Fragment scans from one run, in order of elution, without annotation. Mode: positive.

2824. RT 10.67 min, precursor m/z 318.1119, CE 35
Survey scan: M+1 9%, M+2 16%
201.0069 7
216.8910 15
219.0172 10
230.0331 16
248.0437 44
254.0330 22
268.0483 9
270.0643 22
272.0437 13
272.0796 19
286.0591 7
288.0746 14
290.0903 74
293.0800 6
295.0958 71
313.1063 100
318.1119 24

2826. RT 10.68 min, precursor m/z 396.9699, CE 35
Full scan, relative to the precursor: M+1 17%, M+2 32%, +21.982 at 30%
62.0836 29
63.9610 30
64.0199 30
100.0173 33
103.1359 28
135.8869 31
145.9785 42
174.0939 33
192.9895 100
210.9991 32
239.0216 33
281.0978 37
361.6540 34

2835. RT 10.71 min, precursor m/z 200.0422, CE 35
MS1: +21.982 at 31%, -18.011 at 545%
128.1086 12
134.9988 14
135.9998 62
154.0104 57
159.0158 77
171.8667 10
172.1164 10
177.0263 100
182.0321 16
194.9871 33
200.0430 18

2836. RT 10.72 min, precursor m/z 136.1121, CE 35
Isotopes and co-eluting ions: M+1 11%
121.0889 2
136.1122 100

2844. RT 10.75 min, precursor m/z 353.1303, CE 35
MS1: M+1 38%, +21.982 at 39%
58.0659 21
73.8773 5
162.1543 6
175.0445 5
192.9898 27
204.0242 5
211.0002 20
211.0929 15
213.9985 6
216.0052 23
227.0875 11
229.1036 36
234.0160 25
239.0211 10
240.1193 13
248.9708 6
255.0822 12
268.1139 7
273.0931 6
286.1255 5
294.0939 11
312.1042 55
330.1145 100
348.1248 14

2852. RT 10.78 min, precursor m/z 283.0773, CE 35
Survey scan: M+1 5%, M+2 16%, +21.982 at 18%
74.0608 6
130.0351 8
142.0349 11
160.0454 73
178.0559 19
183.0614 9
214.0559 9
219.0129 4
242.0507 25
254.9754 4
260.0612 100
278.0712 4
283.0771 19

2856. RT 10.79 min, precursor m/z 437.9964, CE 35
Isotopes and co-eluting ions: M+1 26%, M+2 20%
89.0604 30
105.0392 28
152.9696 30
274.9597 100
348.2817 31
362.0139 35
389.1049 48
429.1032 33

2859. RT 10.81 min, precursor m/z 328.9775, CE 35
78.0717 12
108.1363 12
113.0179 13
217.1056 100
276.2320 28
276.9454 18
293.2583 27
302.9245 25
311.2683 24

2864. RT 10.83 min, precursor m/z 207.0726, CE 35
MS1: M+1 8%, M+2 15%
59.0786 6
82.0145 7
100.0248 24
106.8801 6
115.0244 7
118.0351 21
120.0145 8
128.0134 7
143.0302 100
158.0660 8
161.0294 13
161.0406 38
166.0461 18
184.0454 32
184.0548 5
198.9710 9
202.0563 11

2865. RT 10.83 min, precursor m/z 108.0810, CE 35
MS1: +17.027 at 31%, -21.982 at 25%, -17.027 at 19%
68.8900 1
95.8592 1
101.8768 1
108.0811 100

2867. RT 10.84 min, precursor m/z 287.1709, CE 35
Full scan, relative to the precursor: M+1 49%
139.0867 36
218.8039 100
218.8167 44
250.7162 33

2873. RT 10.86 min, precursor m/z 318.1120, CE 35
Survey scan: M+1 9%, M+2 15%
201.0070 7
219.0178 12
220.1047 6
220.1171 4
230.0327 13
248.0437 47
254.0333 28
268.0490 12
270.0646 18
272.0437 13
272.0799 21
286.0594 5
288.0753 17
290.0905 80
293.0809 4
294.9250 5
295.0959 78
313.1064 100
318.1124 19

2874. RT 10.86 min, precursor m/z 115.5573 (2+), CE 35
55.0550 11
70.0658 21
72.0815 100
73.0848 4
74.9382 6
92.9485 7
98.0969 11

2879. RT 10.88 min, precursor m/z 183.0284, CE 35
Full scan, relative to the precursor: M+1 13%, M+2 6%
118.9861 5
135.9997 4
136.9964 84
154.0104 6
155.0068 100
160.0123 33
160.0455 8
178.0228 53
183.0283 6

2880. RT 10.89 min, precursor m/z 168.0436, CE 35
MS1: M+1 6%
84.0119 11
102.0223 81
120.0327 65
121.9938 5
122.0119 34
125.0381 10
140.0042 4
140.0223 15
143.0484 12
145.0277 100
163.0202 11
163.0382 33
168.0437 22

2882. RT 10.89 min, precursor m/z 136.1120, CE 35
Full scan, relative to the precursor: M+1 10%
121.0889 2
136.1121 100

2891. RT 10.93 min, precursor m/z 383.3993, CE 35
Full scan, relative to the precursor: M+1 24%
63.9764 42
68.8975 56
109.8698 47
131.1369 44
193.1340 91
219.1799 44
266.9571 100
285.1669 47
290.9246 43
313.1754 64
377.7222 53

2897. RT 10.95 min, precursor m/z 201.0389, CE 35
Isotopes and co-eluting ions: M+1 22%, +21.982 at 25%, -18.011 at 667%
52.8999 8
65.9665 10
66.0105 10
77.9362 11
96.0433 9
96.0473 8
102.9960 9
120.0515 9
136.9588 25
136.9964 47
144.9028 9
153.0093 9
154.9694 42
154.9858 11
155.0069 70
160.0125 74
172.9800 14
172.9962 17
178.0028 19
178.0227 100
183.0282 10
196.0123 25
201.0390 17

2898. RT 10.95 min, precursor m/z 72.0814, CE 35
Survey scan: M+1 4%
55.0550 12
57.0581 4
72.0815 100

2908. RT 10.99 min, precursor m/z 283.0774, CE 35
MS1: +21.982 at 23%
74.0606 6
130.0349 9
142.0349 11
160.0455 78
178.0559 25
183.0614 11
214.0556 9
216.1891 16
216.2025 9
242.0505 23
254.9753 15
260.0614 100
278.0722 4
283.0770 16

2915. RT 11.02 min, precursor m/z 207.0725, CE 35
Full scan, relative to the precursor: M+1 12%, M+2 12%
54.0137 4
68.9210 5
77.0302 5
77.1116 5
100.0248 40
102.9670 6
117.0399 7
118.0350 25
120.0143 11
135.0501 7
143.0302 100
152.9593 6
158.0657 9
161.0296 14
161.0409 27
166.0461 21
184.0450 20

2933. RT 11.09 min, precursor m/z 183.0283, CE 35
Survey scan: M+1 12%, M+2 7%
110.0715 4
118.9860 6
135.9997 4
136.9963 86
154.0102 5
155.0068 100
160.0122 35
178.0227 57
183.0282 6

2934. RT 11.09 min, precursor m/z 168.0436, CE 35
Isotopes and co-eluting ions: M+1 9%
84.0119 10
102.0223 86
104.0016 4
120.0327 67
122.0119 37
125.0379 11
140.0040 4
140.0224 17
143.0484 11
145.0277 100
163.0203 12
163.0382 37
168.0438 21

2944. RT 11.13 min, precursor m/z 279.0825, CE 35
57.0705 4
100.0247 6
118.0351 5
149.0232 42
153.0397 11
169.0342 9
171.0502 24
176.0560 7
179.0187 5
187.0449 7
192.0502 6
194.0661 12
197.0295 43
215.0401 20
220.0453 29
220.2206 13
232.9686 16
238.0557 32
243.0615 6
250.9800 100
251.9814 4
252.9306 8
255.9788 5
256.0662 34
261.0719 6
268.9905 11
273.9621 5
273.9956 18
274.0764 17
279.0818 5

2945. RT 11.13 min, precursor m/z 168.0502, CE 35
84.0120 9
102.0223 81
120.0327 59
122.0119 34
125.0381 9
140.0043 4
140.0224 17
140.0709 4
143.0487 9
145.0097 14
145.0278 100
163.0202 17
163.0383 34

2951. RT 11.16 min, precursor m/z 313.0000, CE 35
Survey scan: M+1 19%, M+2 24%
51.0430 7
91.0547 100
94.9912 7
134.9989 36
149.0232 19
153.0094 38
158.0150 60
176.0255 90
181.0306 27
193.1335 21
199.0419 49
220.2776 34
267.0244 11
296.0725 7
308.0350 24

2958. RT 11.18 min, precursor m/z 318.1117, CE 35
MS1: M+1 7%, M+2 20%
201.0064 9
219.0171 13
230.0331 18
248.0437 47
254.0331 25
268.0483 10
270.0645 20
272.0442 15
272.0799 16
277.0861 5
286.0596 4
288.0748 17
290.0904 75
295.0959 68
313.1064 100
318.1118 21

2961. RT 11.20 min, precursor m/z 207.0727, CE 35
53.0172 5
65.9276 5
77.8885 5
78.1001 5
83.0754 6
100.0247 46
118.0352 32
120.0144 13
140.0555 11
143.0300 100
158.0659 10
161.0294 16
161.0405 31
166.0461 26
184.0452 23
190.0269 6
198.9888 6
202.0563 8

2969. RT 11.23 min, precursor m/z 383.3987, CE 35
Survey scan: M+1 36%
58.9160 6
59.9508 5
68.9985 6
69.0789 6
72.0361 6
81.8870 6
97.0138 6
178.1143 7
193.1336 15
214.0986 100
266.9579 14

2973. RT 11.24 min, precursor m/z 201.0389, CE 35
136.9590 11
136.9964 21
153.0098 4
154.9696 12
154.9955 51
155.0065 23
160.0124 22
172.9802 4
173.0060 55
178.0116 100
178.0230 28
196.0123 8
196.0219 50

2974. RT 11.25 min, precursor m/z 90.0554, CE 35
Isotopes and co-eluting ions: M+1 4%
70.0658 5
72.0815 100
73.0847 6
90.0555 57

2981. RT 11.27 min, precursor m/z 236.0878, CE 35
56.9081 4
78.1050 4
86.0607 42
99.8836 4
100.0247 6
128.1250 4
139.0754 5
146.0662 11
154.0349 50
164.0881 7
169.0821 5
169.0932 6
172.0454 100
189.8804 8
190.0562 12
195.0229 5
195.0613 10
206.0503 7
208.0672 6
213.0720 61
218.7575 24
219.0474 5
231.0321 5
231.0824 95
236.0882 10

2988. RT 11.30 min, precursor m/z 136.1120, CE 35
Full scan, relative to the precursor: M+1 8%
121.0888 2
136.1121 100

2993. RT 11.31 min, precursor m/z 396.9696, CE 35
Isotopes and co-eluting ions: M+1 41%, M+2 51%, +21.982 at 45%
56.0751 36
68.9881 33
72.0262 63
88.0545 33
94.0843 37
159.2063 34
172.8911 37
176.8816 40
183.8008 37
192.1975 32
192.9896 100
210.9998 73
216.0053 98
273.9890 51
305.2594 43
313.7614 34
355.1857 38

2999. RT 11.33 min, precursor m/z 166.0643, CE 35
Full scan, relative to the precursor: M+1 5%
82.0144 23
84.0119 12
100.0247 80
102.0039 11
102.0223 61
118.0351 35
120.0144 27
120.0326 37
125.0197 7
125.0381 5
138.0247 7
143.0301 100
161.0407 26

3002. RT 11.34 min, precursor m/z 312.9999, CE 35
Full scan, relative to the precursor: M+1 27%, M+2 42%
60.9052 11
75.0140 11
91.0547 100
116.9884 10
122.9586 11
134.9990 37
149.0235 30
153.0093 62
158.0150 90
176.0253 84
181.0307 54
193.1334 24
196.9846 13
199.0417 48
200.7835 10
202.0054 12
202.9735 10
248.7347 13
271.9304 14
284.9301 15

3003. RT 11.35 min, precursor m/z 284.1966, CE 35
77.9958 11
86.0970 100
101.0407 32
114.1118 8
125.0001 75
126.9072 9
128.0811 9
169.0069 9
184.0733 56
193.1334 8
218.8347 9
225.0331 24
239.1384 27
245.8414 10

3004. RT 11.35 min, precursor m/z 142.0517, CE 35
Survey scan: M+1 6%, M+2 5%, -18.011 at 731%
78.0853 9
95.1305 11
101.0256 22
114.0364 12
118.0356 15
118.9676 17
119.0361 17
128.0886 11
136.9966 100
138.1254 11

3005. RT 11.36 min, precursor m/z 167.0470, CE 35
84.0119 8
102.0224 80
104.0016 4
120.0327 63
122.0120 34
125.0381 10
140.0222 16
143.0487 8
145.0278 100
163.0201 10
163.0383 35

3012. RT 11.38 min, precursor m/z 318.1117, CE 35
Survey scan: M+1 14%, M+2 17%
201.0066 5
219.0170 12
230.0333 13
248.0437 48
254.0329 21
268.0479 10
270.0642 18
272.0434 12
272.0797 15
286.0595 6
288.0745 17
290.0904 71
293.0808 5
295.0958 71
313.1064 100
318.1120 20

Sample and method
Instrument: Q Exactive
Run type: standard
Material: standard mix of compounds in water
Method: HILIC positive mode DDA
Sample: sample source: Standards; chromatography: HILIC; SeQuant ZIC- pHILIC (150 x 2.1mm,5um)
Project: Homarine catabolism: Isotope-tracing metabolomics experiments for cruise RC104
